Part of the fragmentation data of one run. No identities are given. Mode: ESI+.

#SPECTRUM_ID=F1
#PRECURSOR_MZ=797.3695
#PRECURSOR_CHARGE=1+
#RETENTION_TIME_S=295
# peak_mz	int
83.0497	78
111.0443	205
127.0754	44
129.0546	59
149.0709	85
155.0701	1000
156.0735	75
173.0808	272
175.0501	53
193.0971	126
213.1020	66
215.1179	34
217.1069	220
231.1125	135
241.0969	62
259.1074	417
260.1107	68
261.1335	51
285.1232	36
303.1335	106
365.1700	61
389.1803	41
433.2065	57
475.2062	46
519.2328	32
649.3059	30
797.3691	70

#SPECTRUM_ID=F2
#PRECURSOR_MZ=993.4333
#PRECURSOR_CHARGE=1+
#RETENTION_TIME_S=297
# peak_mz	int
155.0701	247
251.0798	83
273.0640	50
322.1167	69
344.1299	1000
345.1324	151
346.1269	40
361.1164	36

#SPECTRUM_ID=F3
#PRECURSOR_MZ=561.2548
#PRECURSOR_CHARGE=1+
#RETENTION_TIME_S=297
# peak_mz	int
83.0496	87
101.0600	49
111.0443	231
127.0754	57
129.0546	72
155.0701	1000
156.0735	89
173.0807	972
174.0840	93
199.0962	30
208.1015	31
217.1068	324
218.1103	44
345.1541	39
389.1799	41
561.2534	107

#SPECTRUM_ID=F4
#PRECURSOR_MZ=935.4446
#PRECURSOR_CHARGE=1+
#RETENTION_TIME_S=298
# peak_mz	int
155.0702	24
156.0759	7
173.0835	10
217.1103	8
219.0802	6
935.4450	1000

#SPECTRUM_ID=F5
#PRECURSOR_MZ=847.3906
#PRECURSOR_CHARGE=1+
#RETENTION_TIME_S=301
# peak_mz	int
83.0503	8
84.0459	12
84.0822	24
86.0971	31
89.0606	7
111.0457	24
120.0827	12
129.0556	8
129.1026	26
136.0757	15
149.0730	43
155.0702	81
172.1168	9
173.0809	26
187.0993	21
193.0978	27
200.2373	184
201.2434	9
217.1070	26
217.1402	7
219.0801	28
259.1107	9
261.1343	15
344.1361	8
365.1790	11
524.2008	15
847.3931	1000

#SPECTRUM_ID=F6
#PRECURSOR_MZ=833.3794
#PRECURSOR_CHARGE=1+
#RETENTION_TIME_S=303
# peak_mz	int
83.0497	100
101.0601	64
111.0443	452
123.0806	43
127.0755	40
129.0547	171
147.0651	50
155.0702	1000
156.0736	96
173.0808	428
174.0841	35
175.0751	53
185.0807	31
199.0963	39
217.1069	371
218.1103	42
229.1069	138
389.1800	70
433.2067	102
833.3773	262

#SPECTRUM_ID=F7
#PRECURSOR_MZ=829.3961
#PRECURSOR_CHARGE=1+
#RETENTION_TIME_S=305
# peak_mz	int
83.0497	65
89.0601	33
101.0600	313
111.0443	260
115.0756	51
127.0748	37
129.0547	88
143.0703	53
149.0706	83
155.0701	1000
156.0736	115
161.0810	58
173.0808	233
175.0502	36
187.0964	186
193.0971	139
199.0964	34
213.1015	62
217.1068	330
218.1104	51
231.1120	38
259.1074	211
260.1106	33
261.1331	78
303.1332	41
317.1591	62
365.1702	139
366.1731	33
389.1814	39
403.1957	44
433.2063	230
434.2100	60
581.2720	33
649.3068	46
650.3115	33

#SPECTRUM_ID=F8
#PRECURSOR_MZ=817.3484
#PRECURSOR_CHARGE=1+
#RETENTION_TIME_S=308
# peak_mz	int
83.0497	62
89.0602	41
111.0444	172
127.0755	42
129.0547	62
149.0709	265
155.0702	1000
156.0737	86
167.0837	31
173.0808	274
175.0505	48
175.0866	92
193.0971	302
213.1021	45
215.1181	37
217.1070	257
219.0763	466
220.0832	49
231.1126	41
233.1321	35
241.0971	46
259.1076	181
261.1334	86
303.1338	99
321.1443	84
323.1132	34
365.1700	126
367.1405	32
389.1805	112
409.1966	31
433.2064	46
435.1752	56
450.1649	131
450.6663	64
537.2431	51
817.3468	59

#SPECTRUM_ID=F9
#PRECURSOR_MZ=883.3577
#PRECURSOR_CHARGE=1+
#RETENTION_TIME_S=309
# peak_mz	int
83.0498	23
111.0443	64
127.0754	16
129.0548	27
149.0710	13
155.0702	385
156.0733	16
173.0809	132
199.0969	12
217.1069	145
219.0764	123
261.1339	27
263.1023	19
281.1131	15
325.1383	14
389.1802	49
433.2060	59
435.1734	12
561.2543	15
649.3145	13
709.3149	28
717.2836	14
735.2902	22
883.3576	1000

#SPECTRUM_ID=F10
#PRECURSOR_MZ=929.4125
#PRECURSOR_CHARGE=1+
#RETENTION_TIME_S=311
# peak_mz	int
83.0497	67
89.0602	31
107.0706	39
111.0443	195
127.0755	45
129.0547	41
155.0702	1000
156.0735	83
173.0809	294
199.0966	35
217.1070	357
218.1103	43
219.0763	438
220.0795	48
261.1331	79
263.1025	44
281.1129	59
325.1392	43
389.1802	53
433.2067	157
434.2101	37
435.1746	40
649.3060	56

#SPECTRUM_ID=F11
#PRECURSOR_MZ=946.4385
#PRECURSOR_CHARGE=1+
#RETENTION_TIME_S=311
# peak_mz	int
83.0497	58
89.0602	31
107.0705	42
111.0443	171
127.0755	36
129.0547	45
155.0701	1000
156.0735	83
173.0808	303
199.0963	40
217.1069	401
218.1102	42
219.0762	465
220.0796	55
261.1330	93
263.1026	38
281.1128	68
325.1391	40
389.1801	64
433.2065	203
434.2096	48
435.1737	54
649.3058	83
650.3102	33
929.4127	52

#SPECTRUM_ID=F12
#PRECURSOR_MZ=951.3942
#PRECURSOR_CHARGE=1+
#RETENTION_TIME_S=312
# peak_mz	int
89.0610	5
103.0766	5
111.0457	13
149.0730	16
155.0702	55
156.0756	10
173.0811	19
179.0030	12
217.1104	15
219.0770	22
233.0938	8
271.0291	5
303.0557	10
377.0952	17
907.4199	13
908.4226	12
951.3937	1000

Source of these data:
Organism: Homo sapiens
Acquired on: Q Exactive
Preparation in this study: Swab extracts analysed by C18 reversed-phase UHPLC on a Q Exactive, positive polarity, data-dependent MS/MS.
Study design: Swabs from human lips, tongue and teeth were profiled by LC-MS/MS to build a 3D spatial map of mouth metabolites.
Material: mouth swab
Method: C18 RP-UHPLC, Q Exactive, positive mode
Dataset: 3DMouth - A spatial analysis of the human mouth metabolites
